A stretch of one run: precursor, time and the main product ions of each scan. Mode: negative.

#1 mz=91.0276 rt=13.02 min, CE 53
53.4037 68
54.3833 84
74.2112 87
76.1206 100
86.6616 99

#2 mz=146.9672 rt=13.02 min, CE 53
53.7680 8
61.9884 100
66.8216 8
91.9932 11
99.0837 9
115.4709 11
122.5218 9

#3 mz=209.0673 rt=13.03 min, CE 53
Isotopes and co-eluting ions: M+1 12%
78.9595 100
91.9896 86
97.9478 56
101.8764 55
167.8456 58

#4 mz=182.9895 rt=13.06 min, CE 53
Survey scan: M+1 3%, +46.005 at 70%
68.9959 100
112.9872 24

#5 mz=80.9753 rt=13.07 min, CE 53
56.3698 78
63.1545 94
64.4902 89
64.9884 100
71.3805 83
71.6232 83

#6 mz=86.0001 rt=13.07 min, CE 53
53.8418 17
57.1196 16
62.1465 18
68.0508 19
70.4609 17
71.0459 19
76.1722 18
76.2169 19
86.0000 100

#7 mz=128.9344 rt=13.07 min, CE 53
73.6748 30
81.0877 33
84.9437 100
89.1048 36
96.5043 37
126.4394 35

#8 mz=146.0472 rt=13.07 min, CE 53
54.9040 76
102.0572 100
109.6041 78
144.2016 81

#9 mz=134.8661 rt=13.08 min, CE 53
65.0145 55
66.0097 15
75.0092 28
78.9596 8
89.0253 33
91.9923 13
92.0262 100
117.0079 11
134.8670 71

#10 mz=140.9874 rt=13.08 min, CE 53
59.2817 54
85.4766 62
91.9915 100
97.5604 76
120.9965 66

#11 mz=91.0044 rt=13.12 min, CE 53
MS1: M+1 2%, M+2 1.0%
53.3102 86
54.6126 76
56.5629 81
61.1611 82
61.4547 79
61.6328 100

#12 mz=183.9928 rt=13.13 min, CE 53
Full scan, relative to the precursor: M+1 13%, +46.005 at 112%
55.0668 8
68.9958 100
69.9991 56
79.8925 10
91.9921 18
113.9904 32
123.1043 11
124.9048 12
129.8828 10

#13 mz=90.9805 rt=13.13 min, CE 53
54.4456 100
60.3253 85
77.5657 98

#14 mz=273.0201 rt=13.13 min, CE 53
68.9959 100
78.9596 24
89.0248 29
91.9896 35
95.0112 29

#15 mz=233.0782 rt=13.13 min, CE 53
50.8275 12
78.9594 100
88.9973 14
91.9927 28
120.2572 19
164.7435 17

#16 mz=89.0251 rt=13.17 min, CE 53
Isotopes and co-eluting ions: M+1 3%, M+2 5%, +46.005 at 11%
67.0862 1
71.0138 2
87.0094 2
89.0252 100

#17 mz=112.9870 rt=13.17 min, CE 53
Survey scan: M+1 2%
68.9958 100
112.9872 3

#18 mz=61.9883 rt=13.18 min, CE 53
61.9884 100

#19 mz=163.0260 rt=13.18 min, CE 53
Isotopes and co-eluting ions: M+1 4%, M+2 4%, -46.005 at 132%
51.1101 79
70.1434 85
76.3818 100
102.7323 96

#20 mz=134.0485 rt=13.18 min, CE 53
72.0174 41
107.0375 34
116.0087 43
134.0486 100

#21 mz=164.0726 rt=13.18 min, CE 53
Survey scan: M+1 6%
64.0976 99
91.9884 100
91.9934 92
121.1203 86

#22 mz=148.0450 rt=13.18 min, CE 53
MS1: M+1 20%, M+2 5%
51.4117 40
53.8867 39
56.7279 47
62.4693 47
77.0154 44
81.7569 49
91.9889 67
91.9935 100
137.7770 53

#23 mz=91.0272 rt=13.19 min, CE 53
66.6885 96
69.2136 100
75.3948 98
89.2167 97

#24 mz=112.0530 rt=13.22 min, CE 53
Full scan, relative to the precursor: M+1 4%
67.8833 1
84.9715 1
91.9894 2
112.0531 100

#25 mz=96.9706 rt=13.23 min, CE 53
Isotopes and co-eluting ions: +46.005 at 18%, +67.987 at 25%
78.9594 100
96.9706 8

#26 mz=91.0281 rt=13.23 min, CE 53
52.7959 83
56.6554 93
63.4801 100
68.4347 91

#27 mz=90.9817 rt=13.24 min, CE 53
58.3093 96
62.5511 88
73.8265 100
75.9629 100
85.4536 89

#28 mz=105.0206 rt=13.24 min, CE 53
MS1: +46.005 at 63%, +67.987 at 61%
59.0138 100
72.9935 16
75.0094 15
91.9923 16
105.0206 50

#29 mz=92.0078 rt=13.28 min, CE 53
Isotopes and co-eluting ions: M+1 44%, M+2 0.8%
59.5049 78
89.9203 100

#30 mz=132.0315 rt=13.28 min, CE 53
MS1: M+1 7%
51.3199 44
68.9203 38
78.7868 37
80.4725 37
88.0413 100
96.4063 45
132.0314 46

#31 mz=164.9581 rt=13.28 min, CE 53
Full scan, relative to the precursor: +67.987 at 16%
58.0233 6
75.0094 8
78.9595 100
91.9888 14
91.9941 10
96.9708 28
110.0338 7

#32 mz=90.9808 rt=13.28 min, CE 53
66.7523 80
73.4654 100
84.3020 92

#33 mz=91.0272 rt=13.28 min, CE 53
59.0753 89
63.1095 79
66.8207 95
69.5021 100

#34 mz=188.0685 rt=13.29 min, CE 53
58.0700 55
72.0083 60
74.0249 100
91.9891 69
115.9227 78
153.1703 68

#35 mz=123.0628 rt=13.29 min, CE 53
63.5171 52
77.0292 100
83.2234 67
91.9900 98
107.2748 64

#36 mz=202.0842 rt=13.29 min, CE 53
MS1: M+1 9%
51.8051 46
91.9914 100
103.3713 50
107.6695 72
112.8274 67

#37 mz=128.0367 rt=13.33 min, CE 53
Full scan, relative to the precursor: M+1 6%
52.3009 8
72.6448 7
75.1088 8
128.0369 100

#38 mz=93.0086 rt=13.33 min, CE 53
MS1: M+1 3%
56.9619 70
65.0144 87
74.9188 83
93.0102 100

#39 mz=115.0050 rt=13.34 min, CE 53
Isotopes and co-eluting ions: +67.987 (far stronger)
87.7093 42
88.2705 45
91.9914 100
92.1112 39
95.6004 40

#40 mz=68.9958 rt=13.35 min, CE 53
58.6684 93
64.2010 100

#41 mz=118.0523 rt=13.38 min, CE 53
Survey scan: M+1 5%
58.5235 10
72.0094 49
74.0249 100
86.7274 13
91.3395 12
91.3462 11
118.0527 37

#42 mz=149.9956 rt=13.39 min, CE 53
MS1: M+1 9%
51.6349 17
54.8763 17
76.4353 20
91.9869 31
91.9921 100
100.1803 20
149.9967 20

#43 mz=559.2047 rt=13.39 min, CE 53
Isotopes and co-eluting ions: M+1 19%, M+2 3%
78.9594 100
91.9922 2
152.9980 3
168.0447 8
242.0800 11
302.1017 6

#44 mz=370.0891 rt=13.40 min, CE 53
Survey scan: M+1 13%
66.9825 70
80.9125 76
91.9894 100
185.1199 81
305.1619 82
342.9567 91

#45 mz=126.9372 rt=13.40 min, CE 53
58.8094 17
69.5916 22
72.3147 22
81.7317 22
82.9466 52
91.9896 100
91.9957 38
94.7672 19

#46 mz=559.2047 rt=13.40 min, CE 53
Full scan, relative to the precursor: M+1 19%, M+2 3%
78.9594 100
91.9895 17
302.1003 5
335.3867 5

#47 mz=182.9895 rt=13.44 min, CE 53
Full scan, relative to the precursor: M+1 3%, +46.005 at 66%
68.9959 100
112.9871 20

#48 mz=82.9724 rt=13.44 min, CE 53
60.8546 86
70.7065 90
71.2741 100
75.0909 80
75.7734 96
81.1723 93

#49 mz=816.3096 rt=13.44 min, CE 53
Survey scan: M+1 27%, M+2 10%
78.9595 100
152.9974 2
168.0440 4
242.0810 8
302.1024 3

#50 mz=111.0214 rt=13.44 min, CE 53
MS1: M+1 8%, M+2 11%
58.3468 32
59.8538 29
78.9595 87
82.8295 32
85.1772 38
88.4574 32
98.2812 30
111.0216 100

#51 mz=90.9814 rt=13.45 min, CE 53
75.1835 100
85.8376 76

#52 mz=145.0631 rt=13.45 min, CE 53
51.4222 33
52.2271 35
54.6739 34
76.3281 44
91.9892 100
91.9945 70
145.0635 57

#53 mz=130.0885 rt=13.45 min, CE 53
72.5646 18
88.0412 22
91.9915 100
123.5395 25
127.6106 20
130.0889 50

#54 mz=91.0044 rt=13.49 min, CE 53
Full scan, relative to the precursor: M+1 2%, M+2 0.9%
54.1972 94
57.4135 83
61.5758 100
74.8273 95
82.7124 84

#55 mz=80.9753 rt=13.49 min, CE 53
55.8550 100
59.3519 99
78.1256 98

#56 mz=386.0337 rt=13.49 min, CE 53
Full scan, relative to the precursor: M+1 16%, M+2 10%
50.9217 22
70.0176 26
74.0251 36
80.9656 48
91.9918 36
128.0369 49
143.0481 44
386.0342 100

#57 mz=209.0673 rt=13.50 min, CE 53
51.1951 47
62.5075 49
70.9340 51
89.7453 46
91.9901 100
95.2936 47

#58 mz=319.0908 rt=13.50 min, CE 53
58.2453 9
61.9883 100
260.7148 10

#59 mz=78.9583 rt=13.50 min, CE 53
78.8971 51
78.9597 100

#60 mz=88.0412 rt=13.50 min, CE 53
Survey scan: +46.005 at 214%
55.9940 62
76.1043 73
79.9011 66
88.0411 100

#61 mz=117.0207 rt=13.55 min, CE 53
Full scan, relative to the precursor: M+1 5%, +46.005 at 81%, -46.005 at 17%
53.2457 10
54.2148 9
57.1958 8
61.8339 10
72.6347 10
73.0297 100
91.9917 26
117.0205 27

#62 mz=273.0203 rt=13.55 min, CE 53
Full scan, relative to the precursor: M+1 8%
57.9095 10
65.0034 11
68.9959 100
89.0253 21
91.9871 13
91.9923 27
112.9872 15
147.8127 15

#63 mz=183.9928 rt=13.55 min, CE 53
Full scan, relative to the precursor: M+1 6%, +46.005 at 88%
68.9958 100
69.9993 32
91.9895 40
145.8851 18

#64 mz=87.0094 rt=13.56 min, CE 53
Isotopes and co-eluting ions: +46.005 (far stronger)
58.2084 81
77.4080 87
87.0094 100

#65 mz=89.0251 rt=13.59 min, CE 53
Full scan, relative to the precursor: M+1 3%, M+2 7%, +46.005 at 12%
71.0141 2
82.0365 1
83.0725 2
89.0252 100

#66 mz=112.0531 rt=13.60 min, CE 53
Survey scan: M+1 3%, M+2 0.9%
54.1877 1
56.5942 1
61.8027 1
101.0828 2
112.0531 100

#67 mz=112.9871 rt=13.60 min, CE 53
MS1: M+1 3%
68.9959 100
112.9870 3

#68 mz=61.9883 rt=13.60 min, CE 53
61.9884 100

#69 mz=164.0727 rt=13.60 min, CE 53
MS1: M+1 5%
80.0904 31
91.9883 100
91.9944 66
140.9455 37

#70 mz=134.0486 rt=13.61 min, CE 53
71.0140 29
72.0177 32
91.9914 18
92.0263 24
107.0377 28
116.0085 50
134.0482 100

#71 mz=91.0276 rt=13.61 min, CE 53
51.5600 71
52.3952 68
53.8255 70
58.7077 89
70.5860 100
75.4704 97

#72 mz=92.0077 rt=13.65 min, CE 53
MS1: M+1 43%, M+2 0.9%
50.4732 75
57.1284 78
58.1350 75
73.0959 82
79.3874 82
87.8519 100

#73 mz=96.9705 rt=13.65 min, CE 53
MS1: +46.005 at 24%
78.9595 100
79.9579 4
96.9706 7

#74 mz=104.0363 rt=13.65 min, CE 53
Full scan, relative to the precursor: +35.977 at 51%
72.0096 44
74.0251 100
91.9897 18
104.0368 45

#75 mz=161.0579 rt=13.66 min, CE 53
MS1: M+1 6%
91.9881 100
91.9941 98
105.8975 52
126.0450 52
131.0471 85

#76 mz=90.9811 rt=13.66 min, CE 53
54.9471 89
80.8821 100
81.0828 89

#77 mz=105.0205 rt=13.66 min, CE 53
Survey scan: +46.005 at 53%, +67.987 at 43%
51.6660 16
59.0138 100
59.0163 15
105.0207 36

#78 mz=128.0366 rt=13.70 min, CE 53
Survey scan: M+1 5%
53.4920 5
72.2645 5
96.7774 5
111.2364 6
115.3457 6
128.0367 100

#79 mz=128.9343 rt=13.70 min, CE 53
62.0139 23
84.9441 100
91.9918 42
114.1526 24

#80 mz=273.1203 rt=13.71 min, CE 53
52.9016 16
68.9960 100
70.9342 19
73.0410 52
89.0252 22
126.9753 24
203.8287 24
254.8838 23
273.1194 28

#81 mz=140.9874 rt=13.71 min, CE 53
53.1253 64
56.8052 63
58.9012 71
65.7664 63
68.3716 80
69.1893 80
75.2274 81
75.5822 74
91.9908 100
94.1558 84
99.7402 88
111.1842 77
119.1051 88
121.5363 77

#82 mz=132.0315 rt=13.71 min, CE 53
51.2648 56
52.5370 56
58.0423 57
88.0411 100
90.6266 57
91.9895 72

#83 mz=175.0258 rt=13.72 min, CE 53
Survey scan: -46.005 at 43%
58.9574 30
87.0092 51
91.9912 100
104.9528 36
142.8628 38
161.1868 36

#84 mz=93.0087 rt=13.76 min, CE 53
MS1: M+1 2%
68.9133 68
88.9518 66
93.0103 100

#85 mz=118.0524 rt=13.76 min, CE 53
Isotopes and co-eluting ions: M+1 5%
54.9430 8
72.0094 46
74.0250 100
91.9928 15
118.0527 42

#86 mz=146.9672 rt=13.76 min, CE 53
61.9884 100
91.9916 15
95.9276 6
141.0101 6

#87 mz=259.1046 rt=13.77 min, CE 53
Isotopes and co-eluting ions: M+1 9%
57.0845 65
91.9915 100
190.8484 81
252.0947 87

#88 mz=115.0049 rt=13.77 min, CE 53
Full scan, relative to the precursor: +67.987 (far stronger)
54.2454 93
54.6210 100
59.9555 85
62.5262 83
62.7133 86
101.6787 88
106.4723 96

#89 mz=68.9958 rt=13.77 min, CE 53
51.9746 88
65.8495 100

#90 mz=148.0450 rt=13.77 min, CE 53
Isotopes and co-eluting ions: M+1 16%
62.6986 74
68.5721 93
91.9903 100
111.6929 79
120.8654 76
125.5743 80

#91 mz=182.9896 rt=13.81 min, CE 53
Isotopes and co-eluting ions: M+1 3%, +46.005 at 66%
68.9958 100
112.9871 24

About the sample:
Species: Mus musculus
Instrument: Thermo Q Exactive Orbitrap
Time: 4 h after injection
Treatment: vehicle (saline)
Material: duodenum intestinal content
This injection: chromatography: HILIC; Merck SeQuant ZIC-HILIC (150 x 2.1 mm, 5 µm); treatment group: Vehicle
Dataset: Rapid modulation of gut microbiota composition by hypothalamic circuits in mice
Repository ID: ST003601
